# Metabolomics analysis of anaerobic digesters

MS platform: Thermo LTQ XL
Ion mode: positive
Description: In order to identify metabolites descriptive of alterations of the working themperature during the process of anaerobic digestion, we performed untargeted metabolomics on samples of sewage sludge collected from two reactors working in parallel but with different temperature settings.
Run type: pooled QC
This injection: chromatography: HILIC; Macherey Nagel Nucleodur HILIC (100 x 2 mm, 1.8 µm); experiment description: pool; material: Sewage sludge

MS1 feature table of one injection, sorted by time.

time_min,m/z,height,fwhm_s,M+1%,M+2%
24.13,164.106,4.5e4,9,-,-
24.13,172.152,7.9e3,21,-,-
24.14,114.091,1.2e4,10,-,-
24.16,286.107,1.1e4,6,-,-
24.22,463.302,1.1e4,13,-,-
24.22,83.060,9.4e3,35,-,-
24.23,399.999,8.1e3,11,-,-
24.26,165.109,1.5e5,6,-,-
24.28,164.118,9.3e3,4,-,-
24.32,146.094,1.7e4,6,-,-
24.37,150.094,8.3e3,21,-,-
24.39,64.015,1.8e5,9,-,-
24.39,165.109,1.3e5,34,-,-
24.40,114.892,1.0e4,20,-,-
24.42,114.091,1.8e4,23,-,-
24.43,60.044,3.7e5,17,-,-
24.43,325.073,1.5e4,11,-,-
24.43,98.918,7.8e3,7,-,-
24.48,79.989,3.9e5,8,-,-
24.48,286.108,9.8e3,12,-,-
24.48,146.980,7.8e3,11,-,-
24.49,286.119,2.1e4,8,-,-
24.52,117.113,1.3e5,28,-,-
24.55,64.015,1.9e5,8,-,-
24.57,146.094,1.3e4,14,-,-
24.66,268.097,1.7e4,9,-,-
24.66,114.091,1.3e4,18,-,-
24.71,326.066,1.1e4,16,-,-
24.72,60.044,3.5e5,6,-,-
24.72,64.015,2.1e5,15,-,-
24.74,164.118,9.4e3,8,-,-
24.80,114.892,1.0e4,25,-,-
24.81,60.044,3.6e5,10,2,-
24.85,64.015,1.8e5,6,-,-
24.91,79.989,3.7e5,6,-,-
